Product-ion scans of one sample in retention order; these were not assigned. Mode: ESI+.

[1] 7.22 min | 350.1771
Major: 327.1606. Moderate: 328.1630. Minor: 350.1764,307.1349,325.1653.

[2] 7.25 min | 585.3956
Major: 585.3939. Minor: 177.1127,253.0663,583.4246,256.2642,567.4459,311.1869,371.2232,288.1130,503.3014,157.0972,345.1355,284.2608,547.3953.

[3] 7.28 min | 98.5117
Major: 90.9477,96.0156,87.0032.

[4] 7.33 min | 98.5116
Major: 98.5104. Moderate: 89.5094.

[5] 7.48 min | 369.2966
Major: 369.2944,367.2830. Moderate: 324.3208,367.2191. Minor: 327.2299,367.3369,111.1117,309.1749,323.2718,253.1077,347.1862,365.9252,295.0511,178.0960.

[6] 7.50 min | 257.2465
Major: 101.0611,216.1992,88.0718,123.1174,153.0212. Moderate: 134.8380.

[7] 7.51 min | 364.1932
Major: 341.1773. Moderate: 342.1794,321.1512,339.1590. Minor: 163.0231,323.1678,235.1308,273.1303,207.0076,171.1214,195.0104,189.1654,343.1709,223.1085.

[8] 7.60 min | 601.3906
Major: 601.3906. Minor: 543.3790,363.1644,598.4814,347.2544,599.3948,348.2042,175.1368,89.0622,117.0929,507.3353,285.2733,121.0976,355.3128.

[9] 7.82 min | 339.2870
Major: 339.2832. Moderate: 337.1027,247.2390,159.1043,317.2366,179.0553,333.1475,279.1081,283.1131,233.2249,307.2535,195.0666,140.9810,337.1818.

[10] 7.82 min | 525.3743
Major: 525.3737. Moderate: 523.3631. Minor: 109.1055,269.1742,507.4189,191.1413,389.3063,110.1055,347.2719,285.2386,186.1393,391.1892,297.1782,242.2851.

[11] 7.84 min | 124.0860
Major: 124.0854. Minor: 83.0641.

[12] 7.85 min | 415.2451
Major: 309.2815. Moderate: 177.1067,208.1001,265.2005,413.3082,167.1830,173.1271,175.1550,373.1654,275.1981,353.3537,413.2759,293.1745,324.2765.

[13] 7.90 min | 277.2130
Major: 174.9738,233.1272,111.1079,180.1881,178.9329,188.2070. Moderate: 243.1168,178.0943.

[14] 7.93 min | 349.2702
Major: 349.2687. Moderate: 339.1248,175.1461. Minor: 191.0708,111.1186,161.1292,173.0242,275.2702,207.1040,347.2303,243.0239,176.1507,333.1880,147.1142.

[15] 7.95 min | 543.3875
Major: 543.3860,253.2584,254.2522. Moderate: 541.3812,271.2620,311.2928,541.2695,527.4216,504.4091,177.0831,159.1168,185.1231,312.3157,383.2056.

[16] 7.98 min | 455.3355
Major: 455.3410. Moderate: 237.1458,453.3149,423.3312,180.1098,218.1270,299.1997,151.0958,199.1531,185.1342,117.0901,213.1494,181.0793,327.2928.

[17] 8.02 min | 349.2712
Major: 349.2677. Moderate: 239.1468,327.1772,331.1515. Minor: 267.1526,163.0700,306.1573,347.2155,277.0899,347.2973,293.1839,306.2378,306.2583.

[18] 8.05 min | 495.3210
Major: 493.3511,453.3352,307.1419,280.2661,493.2326,135.1167,369.3384,492.3835. Moderate: 380.2692,144.1073,218.1492,461.3556,98.9862,313.2742.

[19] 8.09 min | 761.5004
Major: 761.5026. Minor: 703.4942,759.5134,311.2931,195.0993,115.0803,759.5654,147.0796,242.0780,240.1228,745.6041,253.0978,757.5620,363.1684.

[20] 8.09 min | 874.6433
Major: 311.2905,874.6413. Moderate: 312.2971,262.2549. Minor: 858.5859,872.5686,171.1348,211.1767,263.2667,233.1929,269.2697,443.3768,227.1960,249.1674.

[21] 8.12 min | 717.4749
Major: 717.4822. Moderate: 715.5162. Minor: 715.4562,433.2498,233.1191,163.1512,235.1558,460.2739,541.3742,139.0460,164.1197,277.1907,257.1454,451.2132.

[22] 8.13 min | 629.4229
Major: 629.4236. Minor: 571.4141,627.4515,363.1550,345.1453,423.3466,117.0938,416.3134,572.4084,277.1533,267.1579,275.1569,249.2304,627.4957.

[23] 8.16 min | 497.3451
Major: 497.3441,419.3759,495.3430. Moderate: 195.1208,495.8333,150.0675,494.4626,479.3427,495.4629,495.2422,298.2737,313.3099,101.0701,477.2865.

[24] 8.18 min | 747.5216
Major: 747.5267. Moderate: 745.4431. Minor: 745.5021,251.1235,295.1200,505.3566,569.3746,333.2011,744.4988,221.0756,309.1256,311.2959,321.1522,184.1345.

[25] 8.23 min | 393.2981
Major: 393.2995. Moderate: 391.2361,123.1188,166.0265,149.0172,368.1910,140.0772,179.1475,273.1517,337.2267,93.0721,107.0843,167.0327,275.1225.

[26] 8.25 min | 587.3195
Major: 587.3224. Moderate: 585.4230. Minor: 225.1146,467.3667,333.2087,507.3563,191.1754,279.7068,452.3802,183.2107,258.2294,195.1451,270.2092,337.3107.

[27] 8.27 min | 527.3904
Major: 527.3940. Moderate: 525.3740. Minor: 80.0513,255.1600,525.8619,228.2363,181.1184,129.0505,480.3381,524.2964,320.0336,524.3569,477.2704,525.5314.

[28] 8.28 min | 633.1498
Major: 633.1464,631.4651,631.3411. Moderate: 371.1053,631.4150,601.4212,372.1012,353.2335,598.9084,137.0947,121.0601,263.1852,630.4614,219.0993.

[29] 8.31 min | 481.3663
Major: 481.3609,479.3505. Moderate: 157.1240,263.1960,339.2318. Minor: 479.2631,239.1675,242.2136,406.3055,213.1081,315.2245,436.4044,263.1188,149.0574.

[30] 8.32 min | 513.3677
Major: 173.1534,115.1111. Moderate: 175.1314,117.0894,233.1751,231.1942. Minor: 118.0948,174.1576,429.2854,257.2517,81.0308,185.1371,349.2676,487.3286.

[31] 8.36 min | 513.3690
Major: 173.1526,115.1103,175.1330. Moderate: 117.0896,233.1743,231.1959,81.0306,118.0947,174.1567,185.1301,311.2206,429.2803,116.0793,249.2035.

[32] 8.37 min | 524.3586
Major: 524.3634. Moderate: 522.5997,115.1133,173.1480,301.7309,96.0863,295.2083,509.3764,93.0705,393.1895,233.1666. Minor: 237.1422,203.1059,242.1455.

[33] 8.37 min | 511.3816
Major: 117.0908,173.1542,115.1100,233.1740. Moderate: 175.1330,231.1938,174.1566,349.2651,509.3783,157.1212,369.2610,291.2145,214.1545,483.3684.

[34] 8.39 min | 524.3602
Major: 524.3654,522.5948,173.1558. Moderate: 521.3921,134.0385,201.1246,131.1108,271.1198,218.2022,323.1595,275.1996,277.2275,263.1642,97.0646.

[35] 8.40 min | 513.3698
Major: 173.1525,175.1302,117.0924,233.1725. Moderate: 214.1549,511.2495,185.1352,115.0771,297.2166,102.0963,265.1462,277.1370,343.2016,250.2088.

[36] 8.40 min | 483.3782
Major: 483.3797,481.3643. Moderate: 279.1582,132.1039,175.1559,481.2184,463.3581,115.0740,236.1435,111.1139,124.0491,179.0595,239.1601,267.1600.

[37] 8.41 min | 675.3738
Major: 675.3727. Moderate: 673.4724. Minor: 555.4307,673.4330,130.0610,141.1059,113.1342,93.0668,234.1754,235.1275,459.2908,325.1433,595.4807,173.1371.

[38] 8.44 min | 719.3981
Major: 719.3989. Moderate: 717.5150,599.4455. Minor: 145.1191,289.2378,117.0931,233.1725,487.3192,179.0015,157.1192,115.0769,281.2511,462.2901,176.1364.

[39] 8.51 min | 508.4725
Major: 508.4771,506.3589. Moderate: 298.2650,490.4613,267.1646,135.1143,231.0852,257.0534,254.2444,252.1261,293.1353,280.2557,235.9694,465.2614.

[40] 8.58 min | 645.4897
Major: 645.4803. Moderate: 643.4696,643.4498,280.2232,268.1312,424.2862,255.1257,111.0762,117.0896,211.1734,177.1337,592.5314,147.1161,527.3729.

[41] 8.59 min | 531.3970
Major: 117.0883,115.1111,175.1305,233.1724. Moderate: 231.1977,173.1545,531.3942,291.2205,101.0952,249.1013,285.1990,310.2328,319.1462,197.1244.

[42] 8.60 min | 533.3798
Major: 533.3806. Moderate: 117.0888,175.1298,516.4776,531.4131,105.0003,282.2766,233.1725,296.2623,273.1907,109.1054,298.2798,277.1544,119.0894.

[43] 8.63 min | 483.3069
Major: 483.3074. Minor: 481.2604,481.3997,480.3741,281.2477,124.0911,481.3560,109.0545,195.1329,120.0853,201.1847,269.1472,347.3167,309.1271.

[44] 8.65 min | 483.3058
Major: 483.3094. Minor: 229.1411,193.0795,421.3759,351.1844,167.1098,481.2655,171.0020,191.1128,181.0767,407.2035,267.1179,95.0823,341.2670.

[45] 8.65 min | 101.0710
Major: 101.0709. Moderate: 100.0819. Minor: 100.9502,100.1007.

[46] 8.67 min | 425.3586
Major: 425.3561. Minor: 249.1820,279.3000,423.2039,226.2163,423.3537,181.0836,226.1120,391.2101,185.1313,293.1283,307.1261,125.0888,374.9833.

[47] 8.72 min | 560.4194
Major: 117.0910,173.1529,175.1330,233.1746,115.1108. Moderate: 291.2148,115.0752,174.1560. Minor: 118.0942,231.1940,367.2649,349.2541,159.1420,234.1797.

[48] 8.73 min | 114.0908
Major: 114.0924. Moderate: 114.0534. Minor: 114.0279,113.9621.

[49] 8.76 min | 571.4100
Major: 173.1535,115.1110,117.0903. Moderate: 317.1729,233.1734,175.1307,81.0304,231.1953,101.0959,185.1318,429.2787,174.1551,232.1990. Minor: 116.1146.

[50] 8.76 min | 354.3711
Major: 152.0837,181.0851,298.2680,123.0422,179.1030,284.3000,256.1848,267.1142,277.1380,352.2117. Moderate: 352.1464,167.1038,338.3512.

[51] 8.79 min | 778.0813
Major: 693.9929,778.0904. Moderate: 117.0921,736.0348,694.9958,175.1370,775.5704,233.1726,115.0764,371.0974,776.5525,81.0301. Minor: 118.0961,98.0725.

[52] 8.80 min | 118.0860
Major: 118.0853. Moderate: 76.0376.

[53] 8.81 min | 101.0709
Major: 101.0713. Moderate: 100.1112,100.9549,100.0593.

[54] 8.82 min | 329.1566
Major: 329.1583. Moderate: 286.2854,293.2108,183.0613,327.1325,239.1163,311.2204,307.2208,198.0783,284.1429,171.1002,239.0893,240.1098,155.0887.

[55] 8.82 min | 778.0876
Major: 693.9891,117.0908. Moderate: 778.0892,175.1325,736.0313,233.1714,694.9930,776.5511,349.2638,371.1017,563.3810,775.5585,215.9835,737.0276.

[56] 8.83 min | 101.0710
Major: 101.0703. Minor: 82.9354.

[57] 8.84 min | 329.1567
Major: 329.1577. Moderate: 295.1548,137.0584,281.1736,174.1394,197.0874. Minor: 85.1026,293.1964,310.1618,327.2520,327.3509,311.2032,181.0810,254.9843.

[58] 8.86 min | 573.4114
Major: 573.4165,317.1717. Moderate: 319.1881,571.3982,315.1553,318.1743,570.4388,571.4467,283.1141,319.2195,237.2185,540.2745,554.5146,265.1503.

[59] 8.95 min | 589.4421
Major: 117.0903,173.1532,175.1328,115.1110,233.1737. Moderate: 291.2178,349.2587,115.0762. Minor: 174.1564,231.1935,407.3026,116.1130,176.1354,118.0930.

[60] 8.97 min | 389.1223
Major: 389.1255. Moderate: 359.0803,374.0992,387.1955,356.0913,332.0848. Minor: 225.0571,331.0771,313.0731,299.0955,207.0332,341.0670,223.0682,285.0819.

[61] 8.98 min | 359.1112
Major: 359.1150. Moderate: 326.0794,344.0883,95.0845,239.1241. Minor: 151.1019,327.0873,113.0922,151.0742,329.0671,270.2495,241.0848,258.0581,177.0926.

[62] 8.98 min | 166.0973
Major: 166.0994. Moderate: 165.1288,166.1383.

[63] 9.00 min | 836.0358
Major: 836.0317,808.0035,227.2020,563.9588,173.1543. Moderate: 115.1102,185.1552,330.2424,696.0029,808.9978,205.1916,291.2120,165.1435,299.9271.

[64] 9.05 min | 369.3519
Major: 369.3545,355.0652,352.3659,367.3316. Moderate: 109.1025,123.0795,201.1589,176.1517,235.1729,243.2170,241.1707,268.9811,181.1190,311.1914.

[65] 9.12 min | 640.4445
Major: 640.4446. Moderate: 173.1515. Minor: 231.1941,638.4758,115.1134,637.9659,117.0911,214.1579,233.1751,174.1538,637.4520,429.2783,637.5023,249.2058.

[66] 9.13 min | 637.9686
Major: 173.1549,115.1119,635.5233,637.9639,231.1916. Moderate: 214.1570,243.1778,118.0954,117.0889,302.2184,305.2272,347.2761,397.2685,124.0946.

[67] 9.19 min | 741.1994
Major: 299.0620. Moderate: 503.1126,429.0913,739.5372,281.0522,739.5856,415.0359,239.1007,233.1769,226.0443,301.0696,300.0577,176.1433,225.0470.

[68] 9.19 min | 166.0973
Major: 166.0966. Moderate: 165.1405. Minor: 165.0506,165.0427.

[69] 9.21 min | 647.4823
Major: 175.1335,173.1532,117.0901,115.1114,233.1745. Moderate: 115.0735,291.2165,231.1937,407.3032,174.1534,349.2604. Minor: 116.1154,465.3354,251.1837.

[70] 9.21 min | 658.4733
Major: 173.1533,115.1114,117.0906,175.1328. Moderate: 233.1747,231.1954,291.2168,174.1561,101.0961. Minor: 292.2197,214.1562,115.0757,272.1967,289.2355.

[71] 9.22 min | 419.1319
Major: 419.1371. Moderate: 389.0773,390.0996,374.0653,387.0917,153.0602,271.0302,347.0708. Minor: 97.0684,417.3384,404.1161,388.3450,217.2009,417.2709.

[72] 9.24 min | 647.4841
Major: 173.1529,117.0904,175.1315,115.1115,233.1746. Moderate: 291.2158,231.1952,349.2602,115.0729,407.2990,234.1775. Minor: 465.3396,101.0940,116.1140.

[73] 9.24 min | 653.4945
Major: 173.1544,117.0920,175.1334,115.1117. Moderate: 233.1755,653.4999,231.1975,291.2155. Minor: 349.2621,115.0762,174.1618,465.3444,101.0992,289.2388.

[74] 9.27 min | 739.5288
Major: 739.5252,299.0602,737.5883,215.1667,503.1039,233.1866,83.0835. Moderate: 359.0181,117.0875,157.1256,99.0791,133.0794,431.0664,175.1317.

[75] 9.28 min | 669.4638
Major: 669.4661. Moderate: 173.1528. Minor: 666.9879,115.1123,667.4883,231.1944,243.1751,117.0907,272.6975,233.1738,214.1477,251.1881,174.1582,355.0635.

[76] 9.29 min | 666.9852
Major: 173.1528,666.9858,664.4523,115.1130,243.1746. Moderate: 231.1964,327.0779,214.1536,117.0907,663.4498,272.1981,495.2637,552.3314,272.6982.

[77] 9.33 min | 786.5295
Major: 124.0862,663.4534,664.4560,495.2632. Moderate: 607.3882,551.3220,786.5290,439.2003,496.2676,440.2045,552.3267,608.3886,125.0670,125.0845.

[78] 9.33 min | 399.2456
Major: 399.2465,299.1636. Moderate: 321.2254,124.0843,397.1918,381.2674,149.0936,357.1705,124.0503,381.2303,137.0571,157.1021,354.3323,209.1124.

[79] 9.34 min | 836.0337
Major: 836.0273,675.9761,115.1105,173.1528,807.9924,117.0884. Moderate: 293.2158,543.9572,203.1208,295.2631,231.1964,233.1705,639.5002,663.4471.

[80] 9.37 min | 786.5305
Major: 124.0873,663.4547. Moderate: 607.3884,664.4506,495.2620,327.0748,786.5287,383.1340,439.2007,551.3287,125.0913. Minor: 115.0789,440.2063,496.2699.

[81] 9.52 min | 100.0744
Major: 100.0747. Moderate: 99.0548,100.1152. Minor: 100.0522.

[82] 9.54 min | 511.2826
Major: 142.9369. Moderate: 219.1057,124.0931,489.7910,251.0972,109.1021,141.0197,511.2827,478.4342,237.1492,117.0915,133.0832,144.9292,160.9487.

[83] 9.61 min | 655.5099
Major: 655.5086. Minor: 89.0612,204.1264,145.0850,651.2374,179.0721,278.1092,353.0265,237.1830,233.1819,307.2614,81.0287,254.1841,175.1520.

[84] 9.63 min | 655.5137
Major: 655.5182. Moderate: 173.1639,525.3133,652.4935,87.0413,277.2214,130.1560,653.6414,417.2435,179.1378,353.2573,169.1570,339.1871,592.4783.

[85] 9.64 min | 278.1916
Major: 278.1930. Moderate: 109.1009,233.1447,198.0924,149.0190,130.0544,221.1509,217.1093,218.1127,251.9100,225.1261,205.1057,177.0896,236.0824.

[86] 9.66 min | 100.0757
Major: 100.0773. Moderate: 100.1112. Minor: 100.0520.

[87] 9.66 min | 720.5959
Major: 281.2490,173.1524,720.6030,115.1106. Moderate: 231.1954,117.0899,174.1558,185.1370,603.4390,371.2492,282.2471,255.1573,101.0962,243.1789.

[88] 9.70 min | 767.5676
Major: 767.5677. Moderate: 117.0908. Minor: 241.2181,175.1440,765.5773,764.0590,608.3920,237.1117,395.6973,97.0697,232.1956,87.0418,236.9594,467.4027.

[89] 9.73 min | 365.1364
Major: 365.1407. Moderate: 197.1642,87.0410,279.1500,175.1418,227.1293,99.1173,115.1091,323.0434,363.1611,326.0845,186.1023,363.3038,195.0686.

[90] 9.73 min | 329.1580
Major: 329.1540. Moderate: 111.0784,270.1728,93.0678,235.1372,263.8883,215.1257,327.1723,283.2070,201.1091. Minor: 267.1240,197.1844.

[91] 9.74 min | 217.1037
Major: 217.1050. Moderate: 175.9635,114.0244,103.0407. Minor: 174.9537,169.9465.

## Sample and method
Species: Homo sapiens
MS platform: maXis
Preparation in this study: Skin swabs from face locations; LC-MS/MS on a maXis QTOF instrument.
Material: facial skin swab
Treatment: no cleanser (washout, water only)
Time: end of washout, week 4
Data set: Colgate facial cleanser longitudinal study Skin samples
